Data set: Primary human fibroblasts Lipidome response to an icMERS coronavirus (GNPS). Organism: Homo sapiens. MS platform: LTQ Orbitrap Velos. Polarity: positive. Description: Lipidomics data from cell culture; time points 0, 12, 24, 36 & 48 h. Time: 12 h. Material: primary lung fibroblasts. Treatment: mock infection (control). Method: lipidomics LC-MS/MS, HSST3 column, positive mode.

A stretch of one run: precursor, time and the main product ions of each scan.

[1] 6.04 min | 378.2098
(99.0797; 45)  (113.0437; 49)  (115.0932; 34)  (123.1014; 33)  (248.2173; 58)  (292.1798; 1000)  (292.9953; 36)  (343.2012; 40)  (360.2523; 773)  (361.1638; 332)

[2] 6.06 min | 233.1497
(111.0626; 125)  (135.1502; 58)  (139.1478; 44)  (147.1096; 34)  (149.1190; 154)  (150.1269; 37)  (151.0798; 168)  (159.1941; 47)  (161.1091; 50)  (163.0459; 92)  (173.1464; 241)  (175.1455; 130)  (177.1643; 137)  (187.0990; 512)  (189.1562; 200)  (191.2091; 180)  (201.2484; 70)  (205.1012; 393)  (215.1145; 1000)  (216.1589; 74)

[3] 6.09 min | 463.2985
(99.0497; 44)  (111.0576; 35)  (122.9656; 42)  (141.1468; 34)  (157.0139; 120)  (181.1083; 54)  (215.1131; 70)  (305.1057; 79)  (327.1136; 43)  (329.2781; 32)  (333.2019; 39)  (347.2135; 56)  (353.3535; 94)  (361.0782; 44)  (369.1658; 458)  (371.0764; 36)  (372.3378; 64)  (375.1757; 48)  (376.4471; 81)  (379.3616; 35)  (386.4285; 45)  (387.2973; 342)  (389.1742; 37)  (390.1236; 35)  (403.1946; 204)  (405.2150; 424)  (406.3094; 45)  (417.3279; 72)  (418.3039; 43)  (427.3623; 78)  (428.3365; 82)  (431.3192; 124)  (444.3258; 117)  (445.3287; 754)  (446.1720; 1000)  (447.1046; 34)

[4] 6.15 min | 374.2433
(111.0789; 35)  (123.1397; 57)  (141.1151; 32)  (153.0478; 34)  (167.1728; 48)  (169.0924; 96)  (171.1295; 43)  (211.2317; 65)  (227.2842; 34)  (239.1331; 42)  (260.1252; 33)  (282.3069; 35)  (289.2345; 44)  (290.2183; 116)  (291.2026; 311)  (292.2522; 40)  (293.3436; 48)  (297.2745; 88)  (300.2097; 81)  (311.1865; 136)  (314.1973; 112)  (315.1312; 47)  (318.1797; 103)  (323.2791; 32)  (328.2439; 57)  (329.2275; 166)  (330.3053; 37)  (332.2683; 57)  (338.2965; 89)  (339.2366; 308)  (341.3564; 61)  (342.2211; 362)  (344.3155; 48)  (356.2137; 806)  (357.3236; 1000)  (358.3837; 116)

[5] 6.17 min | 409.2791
(292.2255; 97)  (293.2414; 198)  (333.2887; 64)  (349.3082; 35)  (351.2708; 33)  (361.3893; 43)  (391.2498; 148)  (392.3160; 1000)

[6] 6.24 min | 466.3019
(218.0014; 33)  (272.2411; 34)  (292.1892; 50)  (293.2311; 36)  (306.2186; 31)  (336.2182; 61)  (360.3312; 35)  (364.2562; 54)  (365.3480; 64)  (376.3422; 38)  (378.1267; 67)  (379.3447; 97)  (381.1283; 68)  (385.1505; 42)  (390.1534; 85)  (392.3295; 106)  (393.3246; 82)  (403.2005; 69)  (406.3473; 93)  (407.2362; 45)  (408.2780; 362)  (409.3759; 48)  (410.2906; 49)  (415.1120; 42)  (417.3062; 47)  (419.3841; 286)  (420.4220; 59)  (421.3120; 79)  (431.2345; 62)  (434.2483; 119)  (447.4542; 40)  (448.3215; 1000)  (449.3221; 383)  (457.5408; 113)

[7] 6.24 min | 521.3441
(97.0645; 95)  (99.0438; 84)  (115.0751; 50)  (123.0802; 217)  (130.1584; 164)  (133.0854; 41)  (137.0951; 34)  (140.1425; 48)  (144.1385; 35)  (151.0719; 622)  (157.0842; 38)  (163.0712; 84)  (181.1211; 110)  (186.9286; 36)  (195.0978; 208)  (197.0739; 37)  (197.1119; 43)  (213.1916; 36)  (221.1477; 52)  (227.1243; 229)  (233.1503; 60)  (239.1263; 56)  (257.8937; 37)  (263.1606; 1000)  (265.1772; 89)  (271.1461; 76)  (295.1862; 282)  (307.1886; 36)  (309.2014; 81)  (318.2027; 38)  (326.0540; 38)  (339.2125; 530)  (349.1638; 39)  (421.7279; 37)  (461.2328; 46)  (490.7941; 37)

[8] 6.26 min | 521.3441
(123.1437; 211)  (137.0521; 70)  (139.0837; 47)  (157.1254; 62)  (181.0785; 232)  (197.1344; 51)  (215.1858; 577)  (227.0694; 56)  (269.2066; 52)  (295.2721; 182)  (313.2707; 48)  (315.2508; 54)  (339.2682; 430)  (369.3119; 85)  (405.3540; 60)  (409.4096; 129)  (421.3781; 73)  (427.3611; 176)  (429.3954; 58)  (433.2819; 53)  (434.4603; 55)  (445.2952; 1000)  (447.4961; 65)  (461.4088; 136)  (462.6901; 229)  (463.3774; 915)  (477.2643; 72)  (480.9117; 105)  (485.5613; 84)  (486.6779; 76)  (488.6837; 67)  (489.4165; 766)  (491.4337; 84)  (503.3494; 627)  (504.4161; 256)  (505.3280; 54)

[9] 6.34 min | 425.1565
(235.0788; 32)  (237.1040; 44)  (253.2113; 41)  (277.2420; 51)  (285.1634; 56)  (293.1502; 50)  (295.2022; 64)  (307.2382; 31)  (309.2189; 55)  (337.2429; 41)  (351.2220; 83)  (353.3319; 44)  (354.2409; 119)  (355.2483; 47)  (365.1902; 159)  (367.3106; 82)  (379.3378; 75)  (380.3005; 34)  (389.3105; 35)  (390.2699; 171)  (393.2282; 69)  (406.4566; 43)  (407.2852; 289)  (408.2712; 1000)

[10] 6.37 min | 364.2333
(101.0595; 40)  (140.1428; 95)  (280.1644; 63)  (292.2013; 53)  (346.2476; 1000)  (364.2325; 123)

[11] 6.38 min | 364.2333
(88.0866; 371)  (99.0278; 32)  (123.0647; 41)  (156.9841; 42)  (280.2007; 88)  (292.2660; 64)  (306.2674; 45)  (328.2626; 30)  (329.2459; 48)  (332.2713; 67)  (346.3149; 1000)  (347.2566; 191)

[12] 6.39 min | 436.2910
(97.0645; 117)  (98.9841; 198)  (99.0440; 184)  (106.8847; 74)  (113.0592; 192)  (123.0800; 128)  (142.8575; 54)  (157.0872; 54)  (292.2001; 81)  (372.2282; 116)  (373.2302; 1000)  (378.2477; 69)  (381.3530; 52)

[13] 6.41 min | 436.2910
(99.0642; 113)  (113.0254; 60)  (123.0152; 54)  (125.1358; 49)  (135.1363; 57)  (157.0668; 107)  (276.1897; 46)  (292.2287; 54)  (306.2691; 125)  (320.3371; 72)  (323.0810; 141)  (324.1090; 41)  (325.0523; 160)  (344.3944; 55)  (349.3259; 66)  (359.3084; 41)  (362.3762; 79)  (372.4180; 121)  (373.2830; 773)  (376.2593; 154)  (377.0377; 54)  (378.4073; 341)  (385.3319; 90)  (389.1912; 69)  (390.0862; 76)  (391.2539; 154)  (392.3153; 42)  (394.3581; 56)  (401.1246; 155)  (404.3615; 254)  (405.3371; 41)  (418.2859; 1000)  (419.3147; 408)  (419.9236; 41)  (422.2270; 39)  (428.1392; 95)

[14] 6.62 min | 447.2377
(213.1175; 33)  (216.1276; 38)  (255.2623; 40)  (277.1789; 40)  (289.2782; 208)  (307.2599; 33)  (309.2984; 52)  (317.2440; 37)  (327.2957; 30)  (331.2434; 48)  (343.1473; 46)  (345.3607; 58)  (353.3882; 39)  (360.3207; 73)  (370.1892; 31)  (373.3971; 49)  (384.3973; 48)  (387.3421; 256)  (388.3282; 275)  (389.3952; 131)  (400.3646; 32)  (401.4593; 35)  (402.4091; 120)  (403.1953; 39)  (411.5051; 36)  (412.3626; 40)  (415.3033; 118)  (428.3247; 59)  (429.3178; 371)  (430.2760; 159)  (431.1748; 1000)

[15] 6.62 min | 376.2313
(99.0435; 41)  (123.0801; 30)  (135.0799; 397)  (161.0954; 119)  (173.0948; 44)  (191.1058; 1000)  (209.1163; 555)  (292.2014; 73)  (293.1852; 164)  (302.1856; 191)  (320.1962; 34)  (358.2450; 83)

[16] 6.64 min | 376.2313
(97.0387; 31)  (99.0878; 32)  (157.1637; 46)  (173.1134; 74)  (191.1349; 143)  (209.1071; 1000)  (313.2923; 39)  (320.2490; 31)  (341.1624; 139)  (358.2546; 250)  (359.1686; 285)

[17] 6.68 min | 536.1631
(149.0443; 515)  (167.0549; 165)  (221.0833; 96)  (223.0627; 94)  (225.0420; 37)  (239.0939; 67)  (281.0502; 574)  (299.0608; 1000)  (326.9642; 49)  (341.0167; 80)  (344.9749; 214)  (359.0272; 153)  (415.0351; 423)

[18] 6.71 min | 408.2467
(292.1733; 1000)  (308.2218; 145)  (332.2330; 245)  (360.2547; 133)  (361.2188; 65)  (390.2569; 99)  (391.2613; 84)

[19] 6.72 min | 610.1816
(149.0444; 179)  (167.0550; 61)  (221.0835; 267)  (239.0940; 172)  (266.9980; 39)  (281.0501; 132)  (285.0088; 323)  (299.0609; 241)  (344.9753; 61)  (355.0687; 1000)  (400.9835; 114)  (415.0351; 98)  (418.9944; 88)

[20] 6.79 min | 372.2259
(241.2463; 36)  (270.2510; 48)  (288.1999; 1000)  (289.1612; 90)  (295.3150; 34)  (312.3074; 34)  (326.2551; 33)  (327.2679; 186)  (337.2949; 66)  (340.2455; 48)  (354.2853; 334)  (355.1898; 692)  (356.0904; 256)

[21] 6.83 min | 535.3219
(102.1272; 38)  (163.0722; 79)  (195.0979; 429)  (233.1498; 100)  (245.1507; 37)  (265.1772; 32)  (271.1504; 104)  (277.1763; 228)  (309.2019; 1000)  (475.8753; 39)

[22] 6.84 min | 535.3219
(155.1408; 31)  (163.1366; 34)  (211.0450; 36)  (249.1870; 30)  (271.1806; 86)  (277.1985; 51)  (309.2323; 505)  (377.4453; 35)  (403.3276; 44)  (405.2346; 90)  (407.3594; 33)  (441.4216; 44)  (444.3968; 36)  (447.2318; 54)  (459.4614; 111)  (461.3593; 75)  (471.4061; 34)  (474.3559; 36)  (475.2872; 90)  (476.4873; 46)  (477.3754; 233)  (487.0493; 33)  (489.4968; 38)  (499.3055; 100)  (500.3109; 41)  (503.3613; 1000)  (516.7139; 48)  (517.4590; 342)  (518.3033; 121)  (519.2457; 46)

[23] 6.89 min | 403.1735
(121.0517; 55)  (195.1823; 49)  (197.1261; 61)  (213.0700; 34)  (218.9513; 33)  (233.2497; 33)  (255.1803; 68)  (265.1832; 32)  (267.1024; 69)  (271.1943; 74)  (283.1959; 140)  (287.1626; 36)  (291.2690; 40)  (313.2657; 35)  (315.1106; 35)  (319.1584; 37)  (325.2859; 34)  (326.2203; 73)  (327.1242; 53)  (328.1985; 36)  (329.2302; 211)  (330.2287; 33)  (340.2817; 53)  (343.2525; 98)  (344.1863; 52)  (345.2760; 105)  (347.2424; 107)  (357.2351; 46)  (359.1802; 44)  (361.1602; 35)  (367.1960; 111)  (368.2891; 56)  (371.2937; 131)  (384.2802; 61)  (385.2298; 1000)  (386.2097; 499)

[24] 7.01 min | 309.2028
(123.1144; 35)  (195.0764; 45)  (207.0858; 36)  (209.1827; 59)  (215.1543; 31)  (224.9478; 70)  (227.2578; 31)  (233.0745; 40)  (235.2526; 39)  (237.1437; 37)  (239.1144; 91)  (247.2334; 49)  (249.1734; 69)  (251.1137; 163)  (253.2531; 41)  (263.2798; 97)  (265.1056; 53)  (267.2595; 36)  (273.1214; 109)  (277.2237; 165)  (279.1773; 50)  (291.1980; 1000)  (292.3149; 72)

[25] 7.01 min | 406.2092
(99.0435; 62)  (123.0796; 34)  (140.1427; 74)  (206.1164; 85)  (209.1161; 99)  (220.1071; 59)  (221.1159; 43)  (233.1151; 46)  (239.1967; 49)  (304.1644; 911)  (306.1813; 94)  (322.1748; 565)  (360.2264; 120)  (361.1265; 87)  (361.2295; 258)  (378.3325; 1000)  (388.2550; 166)  (388.3213; 32)

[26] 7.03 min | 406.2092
(99.1212; 34)  (276.1821; 57)  (304.1764; 1000)  (306.1881; 99)  (316.2846; 39)  (322.2968; 85)  (347.3863; 44)  (348.3608; 68)  (360.2393; 152)  (361.2390; 219)  (362.2321; 43)  (370.3076; 46)  (371.3092; 85)  (374.1334; 50)  (378.4035; 741)  (387.3697; 48)  (388.3062; 759)  (389.2409; 542)

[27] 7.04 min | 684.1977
(149.0442; 314)  (167.0547; 86)  (221.0833; 293)  (223.0624; 61)  (225.0419; 327)  (239.0936; 189)  (281.0502; 106)  (285.0086; 246)  (299.0605; 183)  (324.9849; 33)  (341.0164; 470)  (355.0683; 490)  (359.0271; 1000)  (400.9829; 88)  (418.9938; 81)  (429.0872; 213)  (474.9998; 44)

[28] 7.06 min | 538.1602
(149.0442; 651)  (150.0429; 63)  (151.0410; 161)  (167.0548; 187)  (168.0539; 30)  (169.0510; 48)  (221.0835; 111)  (223.0644; 102)  (225.0590; 61)  (239.0943; 65)  (281.0500; 486)  (282.0505; 199)  (283.0473; 488)  (299.0604; 830)  (300.0606; 369)  (301.0576; 1000)  (328.9618; 31)  (341.0162; 30)  (342.0168; 56)  (343.0137; 94)  (344.9750; 55)  (345.9767; 35)  (346.9734; 153)  (359.0273; 77)  (360.0274; 60)  (361.0244; 211)  (415.0346; 104)  (416.0351; 134)  (417.0331; 925)  (505.1039; 244)

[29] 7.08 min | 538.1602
(281.1160; 74)  (282.1081; 57)  (283.1078; 128)  (505.2181; 434)  (520.5693; 128)  (521.2471; 1000)  (521.9174; 50)

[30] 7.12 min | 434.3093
(99.0779; 34)  (123.0910; 35)  (143.1350; 38)  (151.1290; 34)  (292.3111; 111)  (304.2226; 55)  (321.0488; 80)  (323.0423; 34)  (350.3155; 43)  (371.2058; 83)  (376.3356; 1000)  (388.2462; 198)  (389.2697; 701)  (390.2906; 32)  (392.3406; 297)  (402.3118; 72)  (416.3270; 300)  (417.3293; 361)

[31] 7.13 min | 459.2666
(123.0308; 82)  (221.1922; 113)  (227.2224; 60)  (233.2156; 158)  (239.1821; 62)  (250.9797; 98)  (269.2360; 60)  (271.2198; 55)  (277.2212; 262)  (295.1768; 59)  (298.2409; 55)  (309.2579; 71)  (311.2711; 94)  (321.2184; 249)  (329.2387; 102)  (339.1461; 88)  (358.3826; 100)  (367.1996; 59)  (371.3137; 99)  (375.3630; 58)  (382.2798; 66)  (383.2749; 125)  (385.2611; 139)  (387.2424; 80)  (395.3463; 100)  (396.3165; 108)  (399.1810; 278)  (401.2174; 192)  (403.2592; 206)  (413.2658; 108)  (414.3273; 90)  (423.3663; 61)  (425.1479; 126)  (427.3339; 471)  (441.2740; 1000)  (442.3050; 403)

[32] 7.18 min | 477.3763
(102.0744; 1000)  (376.3304; 222)  (459.3228; 104)  (460.3430; 41)

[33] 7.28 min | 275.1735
(137.0528; 34)  (149.0898; 94)  (153.1548; 49)  (187.1851; 39)  (189.1710; 78)  (191.2294; 54)  (201.1866; 50)  (203.2029; 57)  (215.2530; 121)  (217.2692; 142)  (219.1196; 1000)  (229.1848; 107)  (231.2217; 49)  (233.1700; 137)  (239.2971; 114)  (240.2373; 88)  (243.1801; 79)  (247.1780; 228)  (257.1145; 615)  (258.2196; 200)

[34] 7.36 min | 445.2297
(196.2064; 50)  (223.1295; 57)  (261.1106; 50)  (297.2443; 43)  (313.3032; 67)  (357.7822; 43)  (377.3317; 50)  (385.2341; 37)  (427.3708; 124)  (428.4751; 102)  (429.1250; 1000)

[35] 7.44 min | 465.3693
(227.1894; 36)  (279.2071; 33)  (295.2053; 33)  (335.3957; 87)  (351.1443; 40)  (375.4486; 43)  (376.4225; 474)  (377.3214; 908)  (378.3423; 1000)  (379.2560; 45)  (391.3546; 81)  (403.2980; 33)  (405.3012; 126)  (407.4294; 81)  (421.1740; 34)  (433.3528; 74)  (435.4196; 53)  (446.5089; 68)  (447.3399; 397)  (448.4544; 63)

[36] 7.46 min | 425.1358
(179.1329; 85)  (197.1162; 74)  (209.0329; 79)  (210.2481; 85)  (216.2160; 89)  (233.2486; 72)  (239.1121; 74)  (256.1482; 86)  (277.2400; 75)  (279.2497; 67)  (280.2969; 61)  (289.1921; 66)  (291.2269; 69)  (293.1978; 114)  (295.2665; 72)  (305.1595; 71)  (307.3181; 78)  (309.2650; 97)  (322.3352; 179)  (323.1863; 406)  (324.2646; 279)  (337.2215; 118)  (351.2815; 315)  (363.1324; 75)  (364.2837; 66)  (365.3029; 420)  (367.2656; 278)  (378.4441; 191)  (379.3382; 1000)  (380.3593; 271)  (381.3481; 176)  (389.3057; 213)  (393.3404; 205)  (406.2590; 389)  (407.3338; 971)  (408.3268; 189)

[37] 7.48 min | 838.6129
(227.1640; 33)  (519.8253; 31)  (566.4858; 37)  (624.2957; 39)  (651.6149; 36)  (653.6163; 1000)  (654.7457; 41)  (678.7729; 37)  (708.6471; 54)  (722.5997; 40)  (751.5804; 102)  (753.2642; 36)  (757.6074; 59)  (764.5491; 32)  (776.7534; 57)  (780.3579; 54)  (803.6306; 82)  (804.6578; 31)  (820.5995; 75)  (821.5847; 202)  (838.6099; 105)

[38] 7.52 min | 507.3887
(130.1322; 41)  (131.1205; 33)  (132.0972; 1000)  (376.3976; 144)  (377.3787; 30)  (447.2984; 72)  (449.3754; 41)  (456.4439; 31)  (462.4992; 31)  (475.3241; 65)  (489.2963; 189)  (490.3504; 84)  (498.5316; 44)

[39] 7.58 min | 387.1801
(97.0139; 38)  (105.0763; 1000)  (119.0413; 72)  (127.0109; 190)  (137.0194; 32)  (144.9730; 59)  (187.1032; 51)  (233.1081; 63)  (245.0876; 55)  (263.1273; 214)  (265.1469; 146)  (281.1551; 676)  (331.1648; 84)  (369.2408; 105)

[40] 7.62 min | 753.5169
(109.8908; 66)  (120.9662; 53)  (244.2912; 64)  (263.9174; 51)  (376.2586; 481)  (377.2616; 1000)  (378.2641; 493)  (389.6746; 64)  (460.4060; 54)  (573.5772; 56)  (611.9659; 61)  (721.4993; 48)
